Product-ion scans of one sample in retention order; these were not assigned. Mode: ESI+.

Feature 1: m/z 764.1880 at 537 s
[87.0450, 5] [115.0766, 4] [117.0929, 8] [175.1284, 6] [215.1434, 8] [233.1803, 6] [365.1430, 6] [505.3483, 3] [587.5538, 3] [677.4316, 3] [745.2889, 4] [748.8430, 4] [757.5361, 3] [759.4784, 3] [760.8551, 3] [761.6066, 3] [761.8631, 9] [762.1245, 5] [762.1971, 17] [762.5229, 8] [764.1876, 100]

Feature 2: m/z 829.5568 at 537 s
[99.0800, 9] [115.0753, 10] [117.0906, 32] [159.1396, 10] [175.1325, 23] [215.1472, 10] [233.1720, 19] [244.1656, 17] [273.1937, 16] [302.1965, 12] [343.7706, 9] [389.2556, 23] [505.3430, 13] [563.3641, 12] [621.4305, 13] [661.4634, 10] [737.5050, 12] [795.5431, 15] [806.5551, 18] [827.5624, 26] [827.8859, 13] [829.5600, 100]

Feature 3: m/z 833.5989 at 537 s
[99.0793, 15] [115.0771, 16] [117.0895, 36] [175.1360, 31] [215.1478, 32] [233.1800, 21] [244.1612, 27] [273.1895, 22] [291.2116, 12] [302.2067, 19] [360.2583, 18] [389.2702, 13] [447.2920, 15] [506.3387, 11] [563.3691, 13] [563.3913, 12] [587.5750, 12] [621.4042, 12] [829.5551, 100] [830.0657, 80] [830.5627, 63] [831.0649, 30]

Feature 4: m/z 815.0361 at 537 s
[81.0307, 3] [87.0441, 9] [117.0925, 2] [197.1139, 3] [203.1291, 3] [233.1719, 2] [287.1835, 2] [337.1054, 6] [533.3340, 2] [587.5478, 5] [588.5432, 4] [762.5096, 4] [763.5142, 3] [763.8437, 5] [764.5247, 2] [791.5343, 5] [792.0366, 9] [792.5367, 3] [812.0615, 18] [812.5596, 15] [813.0699, 14] [815.0362, 100]

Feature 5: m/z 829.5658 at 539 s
[117.0892, 18] [175.1314, 12] [184.8853, 6] [215.1423, 7] [255.1618, 6] [302.2185, 13] [587.5593, 6] [621.4339, 7] [737.4971, 8] [796.5627, 6] [806.0573, 8] [806.5566, 16] [808.0677, 5] [825.9625, 6] [826.0822, 12] [826.5748, 13] [826.8794, 7] [827.0724, 10] [827.5684, 19] [827.8732, 7] [828.0629, 7] [829.5617, 100]

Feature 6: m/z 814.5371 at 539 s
[81.0320, 1] [87.0445, 4] [101.0960, 1] [150.1264, 1] [203.1251, 1] [229.1410, 1] [287.6863, 1] [337.1063, 1] [587.5140, 1] [734.4915, 1] [762.5104, 1] [763.5115, 1] [764.1925, 2] [768.5338, 1] [791.5301, 2] [792.0339, 4] [792.5339, 1] [811.0814, 1] [811.9158, 1] [812.0572, 16] [812.5593, 15] [814.5372, 100]

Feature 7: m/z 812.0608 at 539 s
[87.0427, 72] [139.0727, 10] [147.0610, 9] [200.1234, 11] [203.1294, 10] [221.1176, 9] [337.1032, 9] [587.5507, 23] [734.5104, 10] [740.0269, 9] [741.7089, 8] [762.5038, 14] [768.5295, 11] [769.0320, 10] [791.5335, 100] [791.6426, 14] [792.0362, 82] [792.5334, 48] [793.0294, 31] [808.0331, 18] [809.5589, 13] [812.0543, 94]

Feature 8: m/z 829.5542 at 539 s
[87.0439, 7] [101.0944, 11] [117.0888, 7] [175.1317, 6] [184.8921, 6] [215.1423, 8] [226.9574, 6] [253.1658, 9] [273.1854, 7] [371.2310, 6] [588.5540, 7] [632.9092, 6] [748.5338, 6] [764.5247, 9] [795.5512, 6] [807.5774, 7] [826.5777, 7] [827.0842, 11] [827.5714, 21] [827.9028, 8] [827.9810, 9] [829.5579, 100]

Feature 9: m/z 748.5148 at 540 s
[117.0886, 13] [157.1251, 8] [175.1282, 10] [184.8860, 14] [200.1152, 7] [226.9552, 7] [273.1887, 16] [291.2151, 11] [411.0332, 7] [466.0226, 7] [478.7808, 8] [669.4591, 9] [728.4910, 10] [744.8447, 24] [745.0765, 7] [745.1774, 37] [745.5209, 21] [745.8352, 11] [746.0503, 8] [746.1818, 11] [746.5482, 22] [748.5128, 100]

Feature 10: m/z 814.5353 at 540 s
[87.0440, 6] [117.0935, 1] [150.1297, 1] [200.1153, 1] [203.1286, 2] [533.3319, 1] [587.5423, 1] [705.4359, 1] [727.9948, 1] [734.9791, 1] [739.4935, 1] [762.5214, 1] [764.1579, 1] [764.2062, 1] [768.5309, 1] [791.5356, 6] [792.0345, 3] [792.5320, 2] [793.0444, 1] [812.0579, 14] [812.5602, 16] [814.5364, 100]

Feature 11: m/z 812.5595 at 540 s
[81.0296, 16] [87.0446, 93] [203.1286, 33] [229.1417, 9] [256.1223, 11] [337.1102, 12] [359.2029, 10] [587.5463, 16] [762.5148, 20] [763.0140, 26] [763.5287, 11] [765.5098, 9] [768.5277, 10] [769.5276, 11] [791.5336, 84] [792.0373, 50] [792.5418, 24] [793.0421, 15] [793.5523, 10] [809.0212, 11] [809.5731, 33] [812.5569, 100]

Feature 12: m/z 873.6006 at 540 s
[90.9803, 2] [117.0931, 3] [158.9624, 2] [173.1202, 3] [226.9515, 3] [233.1764, 3] [285.8173, 2] [326.8819, 2] [331.2067, 2] [352.7772, 2] [354.7970, 2] [434.0423, 2] [450.9741, 2] [559.5323, 4] [587.5521, 8] [588.5450, 4] [737.5015, 3] [786.0186, 2] [852.6084, 2] [871.1285, 5] [871.6270, 8] [873.6047, 100]

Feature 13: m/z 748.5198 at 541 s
[81.0299, 4] [157.1241, 5] [185.8917, 3] [194.1295, 4] [215.1649, 5] [217.0560, 3] [242.2851, 3] [264.1803, 3] [380.7655, 3] [414.9643, 3] [727.5008, 4] [736.2874, 3] [744.4778, 4] [744.6788, 4] [744.8457, 7] [745.1740, 14] [745.5155, 6] [745.7601, 3] [745.8416, 8] [746.0286, 6] [746.5619, 4] [748.5089, 100]

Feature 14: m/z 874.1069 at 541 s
[87.0423, 2] [117.0921, 3] [175.1320, 3] [186.1249, 2] [244.1655, 4] [342.7785, 1] [363.9131, 1] [389.2542, 2] [456.2997, 2] [587.5607, 2] [817.2121, 2] [843.5610, 2] [844.5820, 2] [870.1089, 2] [870.5947, 2] [871.1182, 13] [871.5428, 2] [871.6254, 11] [872.0626, 3] [872.1334, 6] [872.5938, 10] [874.1100, 100]

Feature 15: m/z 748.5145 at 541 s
[81.0314, 5] [87.0429, 5] [99.0832, 3] [157.1230, 9] [175.1326, 3] [184.8895, 4] [200.1307, 3] [226.9512, 3] [435.9052, 3] [624.5678, 3] [679.4617, 5] [711.9492, 4] [718.7038, 3] [744.5093, 3] [744.8433, 3] [745.1854, 7] [745.5143, 6] [745.8529, 4] [746.0416, 8] [746.5529, 5] [746.9832, 3] [748.5151, 100]

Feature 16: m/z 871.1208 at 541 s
[117.0907, 22] [157.1042, 17] [184.8864, 16] [226.9452, 22] [273.1866, 17] [297.0024, 17] [346.9881, 17] [352.8088, 18] [389.2556, 17] [587.5500, 25] [603.5367, 17] [661.4362, 17] [719.4971, 16] [737.5068, 18] [756.5145, 22] [786.0440, 39] [786.5502, 21] [836.2156, 20] [843.6149, 18] [863.6141, 19] [868.5558, 16] [871.1256, 100]

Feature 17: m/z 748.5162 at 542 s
[80.9512, 3] [87.0479, 4] [117.0902, 3] [157.1226, 5] [158.1273, 3] [184.8854, 2] [273.1836, 2] [612.7942, 2] [677.0807, 3] [711.9727, 2] [718.8846, 3] [727.4929, 3] [737.5255, 4] [740.9332, 3] [744.5335, 2] [744.8404, 6] [745.1761, 10] [745.5200, 6] [745.8361, 4] [746.0334, 7] [746.5446, 8] [748.5150, 100]

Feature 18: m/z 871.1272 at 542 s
[99.0806, 27] [101.0975, 13] [117.0925, 42] [175.1341, 40] [186.1313, 13] [215.1488, 13] [233.0708, 13] [256.1236, 15] [273.1902, 12] [305.1504, 17] [309.2318, 12] [313.1911, 20] [503.3169, 13] [601.2457, 13] [631.4259, 15] [727.0156, 13] [742.6562, 14] [795.5518, 17] [836.1085, 14] [850.5646, 14] [867.5963, 17] [871.1304, 100]

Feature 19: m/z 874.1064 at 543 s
[81.0323, 1] [87.0439, 1] [117.0923, 3] [157.1067, 1] [175.1324, 1] [184.8920, 1] [389.2437, 1] [563.3778, 1] [679.4611, 1] [786.5473, 1] [795.5336, 1] [844.5598, 1] [853.5915, 1] [863.0806, 1] [870.6138, 1] [871.1255, 9] [871.6335, 11] [871.9860, 1] [872.1226, 5] [872.3752, 1] [872.5944, 12] [874.1050, 100]

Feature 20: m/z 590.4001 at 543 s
[587.5489, 100] [588.3856, 2] [588.5529, 50] [590.4013, 23]

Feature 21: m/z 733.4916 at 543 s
[90.9765, 3] [107.9683, 3] [139.0723, 5] [157.1196, 10] [293.2008, 3] [309.1814, 3] [320.8510, 4] [325.2131, 3] [337.1029, 5] [427.2672, 4] [430.9138, 8] [441.3032, 3] [554.3713, 4] [563.3482, 3] [591.5016, 4] [651.9639, 4] [689.4461, 6] [711.5089, 3] [731.0200, 17] [731.4072, 4] [731.5157, 15] [733.4906, 100]

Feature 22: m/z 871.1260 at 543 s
[87.0416, 21] [117.0906, 58] [158.9632, 31] [175.1330, 55] [226.9516, 36] [229.1404, 20] [291.2160, 20] [313.1975, 20] [389.2508, 31] [411.7792, 19] [561.3576, 20] [563.3818, 20] [619.4000, 21] [677.4475, 34] [786.0096, 20] [851.5447, 21] [863.0958, 19] [863.5994, 20] [864.6234, 20] [867.5732, 24] [868.5640, 20] [871.1340, 100]

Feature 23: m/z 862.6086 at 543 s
[87.0453, 17] [115.0786, 21] [117.0897, 100] [148.9156, 12] [159.1384, 14] [175.1356, 18] [186.1258, 27] [215.1459, 34] [233.1715, 20] [244.1636, 52] [255.1567, 15] [273.1895, 15] [302.2024, 12] [313.2002, 12] [368.9924, 17] [447.2845, 18] [511.8454, 13] [563.2756, 13] [836.1068, 16] [853.5953, 13] [859.0807, 16] [860.5675, 23]

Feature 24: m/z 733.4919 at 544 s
[90.9768, 3] [99.0822, 5] [132.9856, 2] [157.1208, 6] [158.9644, 3] [184.8888, 2] [206.1414, 5] [226.9450, 6] [235.1548, 2] [284.8049, 3] [337.1021, 3] [337.2488, 3] [474.2937, 2] [583.3843, 3] [689.4531, 3] [698.4426, 4] [710.4753, 3] [712.4790, 3] [730.5144, 3] [731.0104, 4] [731.5222, 15] [733.4929, 100]

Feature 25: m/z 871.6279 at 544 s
[99.0808, 14] [115.0750, 14] [117.0922, 12] [156.0047, 15] [175.1370, 32] [226.9532, 13] [233.1758, 22] [365.1375, 14] [369.7813, 13] [447.2912, 27] [559.5203, 16] [560.5319, 13] [563.3681, 16] [670.4553, 12] [737.4858, 19] [793.7028, 12] [795.5407, 13] [855.5811, 11] [867.5814, 17] [868.5581, 21] [870.1135, 37] [871.6353, 100]

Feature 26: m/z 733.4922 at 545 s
[101.0972, 2] [135.1001, 2] [146.8787, 2] [157.1196, 3] [158.9622, 4] [162.9997, 2] [239.1275, 2] [337.1106, 2] [362.9287, 2] [365.1400, 4] [430.9176, 3] [477.5649, 3] [496.3549, 2] [512.0114, 3] [710.4876, 3] [730.4964, 2] [730.9891, 4] [731.0272, 7] [731.4175, 3] [731.5145, 13] [731.5775, 2] [733.4915, 100]

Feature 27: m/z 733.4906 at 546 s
[99.0790, 4] [117.0936, 2] [157.1226, 6] [175.1333, 2] [206.1406, 3] [226.9490, 4] [235.1640, 3] [337.1086, 5] [415.2720, 2] [421.2434, 2] [429.2875, 2] [435.2542, 2] [531.7310, 2] [554.3808, 3] [589.3692, 2] [689.4600, 2] [710.4803, 4] [711.0010, 6] [712.0452, 3] [731.0175, 16] [731.5082, 9] [733.4917, 100]

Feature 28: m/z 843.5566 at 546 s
[81.0323, 9] [87.0426, 5] [175.9960, 5] [337.0974, 6] [343.8112, 4] [764.1840, 4] [807.9911, 6] [820.5564, 5] [821.0588, 8] [822.0557, 6] [839.6010, 6] [839.9193, 4] [840.8992, 25] [841.0052, 5] [841.0858, 23] [841.1721, 8] [841.2478, 17] [841.4526, 4] [841.5729, 31] [841.6400, 7] [841.9148, 20] [843.5573, 100]

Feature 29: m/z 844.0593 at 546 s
[87.0452, 3] [117.0887, 2] [184.8873, 2] [203.1248, 3] [284.8218, 2] [287.1886, 3] [337.1074, 4] [587.5541, 2] [762.6362, 2] [807.9965, 5] [820.5545, 6] [821.0589, 13] [821.5880, 5] [840.2665, 3] [840.9034, 11] [841.0769, 18] [841.2273, 13] [841.5745, 20] [841.9111, 11] [842.0861, 12] [842.2563, 3] [844.0596, 100]

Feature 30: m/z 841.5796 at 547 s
[81.0305, 18] [87.0448, 48] [99.0789, 18] [117.0929, 12] [145.0878, 11] [157.1270, 11] [203.1281, 14] [226.9559, 14] [258.1616, 13] [261.1682, 10] [337.1000, 11] [473.2932, 11] [763.5358, 10] [820.5574, 60] [821.0553, 44] [821.5508, 29] [837.2013, 11] [839.1071, 27] [839.5004, 16] [839.5609, 12] [839.9416, 20] [841.5829, 100]

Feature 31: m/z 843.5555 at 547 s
[81.0306, 2] [87.0428, 4] [200.1198, 2] [203.1300, 1] [226.9477, 1] [258.1627, 1] [502.3139, 1] [757.5043, 1] [791.5384, 1] [820.5570, 8] [821.0569, 7] [821.5623, 3] [839.2206, 1] [839.9355, 2] [840.7313, 2] [840.9007, 5] [841.0835, 18] [841.2325, 7] [841.5742, 24] [841.9131, 5] [841.9791, 1] [843.5563, 100]

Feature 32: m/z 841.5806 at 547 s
[87.0440, 46] [158.9617, 16] [191.1271, 9] [203.1284, 9] [313.1987, 10] [319.2121, 9] [337.1113, 12] [351.2200, 9] [417.2438, 10] [684.1797, 10] [791.5253, 9] [792.0283, 15] [814.7560, 10] [820.5553, 31] [821.0573, 54] [821.5413, 22] [822.0607, 19] [838.0800, 9] [839.2433, 15] [839.5823, 18] [839.9058, 10] [841.5764, 100]

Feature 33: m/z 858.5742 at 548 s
[99.0780, 7] [101.0938, 5] [117.0904, 16] [158.9644, 6] [175.1356, 16] [190.8966, 5] [215.1398, 9] [233.1726, 11] [244.1696, 6] [331.2305, 8] [352.7915, 6] [480.6853, 6] [505.3390, 9] [679.4644, 8] [795.5283, 6] [815.5436, 6] [834.5835, 7] [836.5588, 7] [854.5813, 9] [855.6011, 12] [856.0973, 15] [858.5808, 100]

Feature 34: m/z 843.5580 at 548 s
[87.0450, 5] [115.0747, 2] [145.0875, 1] [203.1301, 2] [229.1439, 1] [791.5349, 2] [792.0251, 1] [792.0685, 1] [798.0554, 1] [820.5503, 6] [821.0584, 5] [821.5555, 3] [822.0647, 1] [840.9069, 3] [841.0827, 15] [841.2308, 5] [841.4656, 1] [841.5802, 21] [841.6538, 1] [841.7744, 1] [841.9126, 3] [843.5588, 100]

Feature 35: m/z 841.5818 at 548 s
[87.0436, 50] [256.1627, 7] [357.1848, 11] [531.3159, 11] [573.3613, 17] [589.3663, 10] [590.3541, 8] [626.4031, 7] [631.4072, 8] [763.5120, 15] [788.0842, 8] [792.0374, 19] [792.5319, 18] [797.4944, 8] [797.5568, 10] [820.5577, 53] [821.0590, 62] [821.5563, 42] [822.0518, 18] [838.6131, 7] [839.0971, 12] [841.5798, 100]

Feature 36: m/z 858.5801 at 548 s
[87.0424, 6] [99.0797, 9] [117.0916, 10] [159.1358, 5] [175.1366, 11] [184.8858, 5] [226.9530, 13] [233.1791, 5] [244.1706, 6] [273.1860, 8] [302.2056, 7] [447.2961, 7] [563.3934, 5] [835.5785, 6] [836.0767, 10] [855.6056, 8] [856.1033, 8] [856.2475, 5] [856.4988, 5] [856.6082, 10] [856.6674, 6] [858.5844, 100]

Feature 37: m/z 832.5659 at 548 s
[80.9476, 13] [87.0438, 100] [117.0906, 20] [145.0823, 16] [158.9699, 17] [166.1001, 12] [175.1311, 13] [226.9472, 14] [229.1400, 25] [258.1628, 13] [287.1843, 19] [289.1293, 12] [337.1048, 12] [498.9257, 16] [572.9664, 12] [783.8988, 13] [828.5544, 28] [829.0394, 16] [829.5535, 44] [830.0580, 14] [830.5172, 12] [830.5645, 18]

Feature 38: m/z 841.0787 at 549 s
[87.0440, 34] [203.1295, 9] [226.9472, 5] [233.1759, 5] [316.2092, 5] [337.1003, 7] [399.2423, 5] [533.3177, 6] [587.5468, 5] [791.5323, 9] [792.0204, 5] [799.5350, 5] [820.5537, 26] [821.0620, 24] [821.5540, 17] [822.0527, 5] [837.0494, 5] [838.0750, 9] [838.5848, 7] [839.1098, 13] [839.2442, 5] [841.0800, 100]

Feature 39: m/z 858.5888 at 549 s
[87.0441, 5] [115.0751, 5] [117.0905, 15] [157.1174, 6] [175.1360, 6] [184.8890, 6] [233.1758, 5] [302.2080, 6] [346.7851, 5] [352.7993, 7] [352.8948, 6] [447.2947, 10] [553.3896, 5] [563.3693, 6] [679.4693, 9] [854.5881, 14] [855.1072, 5] [855.5699, 6] [855.8363, 7] [855.9165, 6] [856.6141, 11] [858.5811, 100]

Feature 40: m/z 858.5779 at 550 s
[81.0302, 7] [115.0791, 10] [157.1227, 5] [175.1366, 11] [186.1335, 8] [215.1488, 5] [216.9196, 6] [244.1801, 7] [331.2258, 7] [430.2847, 5] [447.3054, 6] [563.3646, 9] [621.4312, 5] [679.4664, 8] [737.5185, 7] [795.5432, 6] [835.5741, 15] [836.0897, 17] [855.6553, 9] [856.1034, 10] [856.6113, 20] [858.5789, 100]

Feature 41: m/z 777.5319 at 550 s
[107.9667, 9] [214.1385, 6] [308.2362, 9] [324.1631, 6] [355.0453, 6] [364.8834, 6] [383.0862, 6] [384.8697, 6] [403.8244, 6] [449.9578, 9] [679.4536, 6] [693.9943, 28] [708.7916, 6] [716.6216, 6] [760.1195, 7] [773.5030, 11] [773.8586, 9] [774.5502, 8] [774.8709, 11] [775.0744, 7] [775.5428, 8] [777.5323, 100]

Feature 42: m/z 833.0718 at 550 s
[81.0315, 16] [87.0435, 100] [117.0945, 9] [158.9677, 6] [177.1195, 11] [200.1193, 26] [203.1259, 28] [204.1327, 9] [221.0778, 7] [226.9471, 6] [229.1429, 30] [258.1679, 6] [287.1867, 19] [287.6871, 11] [591.3768, 8] [663.4498, 7] [665.0751, 8] [829.5668, 13] [829.9119, 8] [830.0551, 15] [830.5571, 8] [830.6170, 8]

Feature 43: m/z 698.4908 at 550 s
[87.0460, 35] [117.0906, 48] [184.8866, 35] [192.9039, 27] [208.9118, 30] [226.9498, 100] [243.9687, 32] [261.1621, 27] [281.1877, 30] [289.2346, 29] [298.3370, 26] [313.1993, 41] [316.2219, 50] [371.8095, 36] [473.9773, 31] [560.5172, 39] [658.9427, 38] [669.4431, 26] [675.9828, 35] [691.8687, 30] [695.2133, 29] [695.4915, 54]

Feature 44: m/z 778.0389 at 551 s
[81.0316, 7] [101.0976, 7] [184.8910, 6] [235.1677, 7] [252.8758, 5] [253.8876, 5] [286.1928, 6] [337.1010, 5] [493.0942, 5] [561.9773, 5] [694.0229, 6] [698.9479, 8] [720.5085, 5] [744.4996, 6] [754.8426, 5] [757.0021, 8] [774.3105, 5] [774.5131, 8] [775.0562, 9] [775.5704, 11] [776.5179, 14] [778.0390, 100]

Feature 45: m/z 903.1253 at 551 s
[101.0574, 6] [117.0932, 8] [226.9530, 14] [271.1534, 6] [281.9960, 6] [337.1041, 6] [352.7971, 7] [587.5446, 9] [872.5781, 6] [873.6170, 14] [874.0822, 10] [883.5892, 6] [898.9425, 6] [899.2575, 8] [899.6060, 9] [899.6492, 6] [899.8801, 7] [900.1514, 10] [900.6498, 8] [901.1735, 7] [901.6171, 27] [903.1271, 100]

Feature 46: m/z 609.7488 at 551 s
[80.9481, 7] [87.0443, 9] [101.0746, 8] [128.9535, 6] [161.0822, 7] [184.8859, 6] [206.8831, 8] [213.0661, 7] [215.1471, 6] [216.9201, 10] [218.9210, 10] [247.8305, 6] [275.0897, 6] [287.1855, 9] [291.2211, 7] [360.2457, 7] [439.9316, 8] [588.8983, 9] [606.7348, 8] [607.3745, 11] [607.8830, 7] [609.7484, 100]

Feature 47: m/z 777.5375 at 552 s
[87.0444, 6] [177.1128, 5] [235.1605, 3] [284.8127, 3] [291.2148, 4] [363.9227, 3] [449.9609, 3] [488.7854, 3] [587.5522, 3] [693.9724, 4] [736.0394, 5] [756.4940, 4] [769.8754, 3] [774.1983, 6] [774.5414, 5] [774.8700, 4] [775.0634, 11] [775.3154, 3] [775.5316, 3] [775.7532, 3] [775.9840, 3] [777.5344, 100]

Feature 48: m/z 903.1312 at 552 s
[184.8869, 3] [211.1252, 3] [226.9506, 3] [352.7999, 3] [538.8905, 3] [543.0279, 4] [587.5505, 7] [588.5510, 6] [621.4119, 3] [680.4673, 4] [845.8150, 3] [873.6044, 10] [874.1116, 4] [899.2849, 6] [899.6199, 9] [899.9600, 5] [900.1405, 13] [900.6420, 6] [900.6835, 5] [901.1571, 6] [901.6011, 24] [903.1259, 100]

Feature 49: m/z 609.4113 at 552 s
[81.0331, 6] [107.9648, 7] [117.0858, 6] [145.0875, 5] [175.1255, 5] [184.8889, 5] [186.1258, 9] [200.0494, 3] [215.1466, 3] [216.1411, 3] [241.7428, 4] [287.8611, 3] [305.8691, 3] [312.2081, 3] [366.8997, 4] [414.8841, 4] [443.1112, 3] [589.7173, 3] [590.4027, 6] [606.4351, 3] [607.4088, 3] [609.4149, 100]

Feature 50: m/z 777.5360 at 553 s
[81.0186, 2] [101.0940, 3] [157.1253, 4] [184.8885, 3] [203.1271, 3] [206.8923, 2] [258.1625, 2] [317.9377, 4] [362.0802, 2] [374.9362, 2] [503.3369, 3] [621.4267, 3] [675.4151, 2] [693.9658, 3] [694.0007, 3] [705.4680, 2] [767.0411, 3] [774.3192, 3] [775.0638, 4] [775.5692, 9] [775.7212, 2] [777.5359, 100]

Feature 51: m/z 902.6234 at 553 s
[88.0498, 2] [157.1211, 2] [186.1227, 3] [233.1767, 2] [331.2013, 2] [337.1052, 5] [587.5502, 5] [594.7415, 2] [814.5245, 2] [815.0372, 2] [838.9672, 2] [863.3277, 2] [880.1031, 2] [880.9489, 2] [884.2729, 2] [899.3725, 2] [899.6215, 3] [899.9559, 2] [900.1456, 8] [900.6467, 10] [900.9694, 2] [902.6238, 100]

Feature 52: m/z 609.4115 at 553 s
[81.0310, 3] [107.9541, 2] [115.0782, 2] [184.8882, 5] [203.0625, 3] [252.8725, 2] [267.1743, 2] [273.1869, 3] [275.8809, 3] [291.2161, 3] [302.2000, 2] [311.3150, 2] [321.1985, 4] [337.1049, 2] [374.9832, 2] [383.2778, 2] [445.2766, 2] [590.7326, 2] [594.5433, 3] [607.4064, 3] [607.7452, 3] [609.4136, 100]

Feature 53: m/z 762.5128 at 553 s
[81.0290, 4] [99.0832, 4] [101.0715, 24] [118.0964, 5] [157.1197, 8] [175.1273, 4] [177.1205, 6] [215.1422, 9] [226.9469, 4] [235.1585, 7] [264.1850, 5] [293.7077, 4] [305.8132, 4] [389.2552, 5] [710.4798, 5] [739.5004, 7] [740.0106, 8] [758.5312, 4] [759.5667, 5] [760.0254, 19] [760.5332, 7] [762.5128, 100]

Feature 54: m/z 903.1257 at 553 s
[117.0904, 2] [175.1338, 2] [226.9510, 2] [371.2425, 1] [430.9207, 2] [503.3285, 1] [587.5480, 3] [588.5474, 2] [879.0953, 1] [880.2712, 1] [885.5829, 1] [891.6422, 1] [898.9777, 1] [899.2743, 3] [899.6147, 4] [899.9460, 5] [900.1509, 15] [900.6436, 7] [901.1501, 7] [901.5229, 2] [901.6198, 14] [903.1279, 100]

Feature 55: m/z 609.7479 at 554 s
[117.0933, 5] [184.8889, 5] [186.1263, 7] [200.9452, 2] [226.9532, 2] [229.1337, 2] [244.1662, 5] [265.1366, 2] [274.8870, 2] [286.8699, 3] [340.9575, 2] [383.2563, 2] [533.1891, 2] [548.1733, 2] [576.7281, 2] [600.6394, 2] [604.5035, 2] [609.7490, 100]

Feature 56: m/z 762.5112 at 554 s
[99.0828, 3] [101.0716, 11] [117.0902, 4] [184.8911, 3] [186.1310, 4] [203.1292, 3] [233.1779, 4] [235.1643, 3] [247.8309, 4] [305.8709, 3] [352.7996, 3] [366.1378, 4] [505.3358, 3] [592.7905, 3] [710.9980, 3] [737.5106, 4] [740.0176, 4] [759.0333, 3] [760.0386, 8] [760.5322, 8] [762.5137, 100]

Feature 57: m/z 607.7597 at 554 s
[107.9698, 24] [117.0902, 47] [129.9796, 38] [186.1226, 41] [215.1404, 41] [216.9250, 49] [266.7964, 25] [272.9510, 23] [331.2255, 24] [362.9098, 27] [530.3344, 28] [601.2918, 23] [604.4193, 36] [604.4612, 28] [605.4023, 100] [605.5184, 27] [605.6606, 22]

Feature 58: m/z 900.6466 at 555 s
[81.0310, 28] [175.1322, 19] [226.9470, 33] [299.7401, 22] [337.1011, 19] [367.1554, 20] [389.2363, 19] [429.2846, 24] [445.2886, 19] [447.2959, 20] [565.7275, 23] [587.5422, 42] [588.5472, 23] [621.4228, 30] [737.5005, 21] [763.5159, 19] [814.5292, 24] [851.5782, 20] [897.6125, 27] [898.9330, 31] [899.1411, 28] [900.6544, 100]

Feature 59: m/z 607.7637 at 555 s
[81.0306, 53] [87.0451, 43] [117.0883, 100] [132.9889, 35] [175.1371, 49] [184.8862, 41] [186.1219, 48] [215.1438, 73] [247.8448, 36] [284.8192, 46] [496.3289, 39] [530.9331, 38] [539.2983, 53] [580.0357, 35] [580.4530, 40] [602.4175, 33] [604.1348, 37] [604.3932, 49] [604.4390, 62] [604.8673, 50] [605.3532, 44] [605.4067, 100]

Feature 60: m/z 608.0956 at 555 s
[117.0938, 33] [135.0936, 23] [159.1379, 23] [184.8917, 32] [186.1238, 100] [215.1149, 26] [247.8204, 42] [252.8836, 21] [266.8207, 22] [267.1720, 54] [330.1985, 25] [337.1154, 22] [410.7737, 21] [438.7876, 31] [447.2984, 25] [563.3700, 30] [593.7406, 22] [604.1097, 21] [605.3740, 32] [605.4194, 80] [606.4258, 31]

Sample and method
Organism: Homo sapiens
Mass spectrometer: maXis
Run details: material: feces
Dataset: Danone fermentation study
Keywords: fecal, fermentation, fermented foods
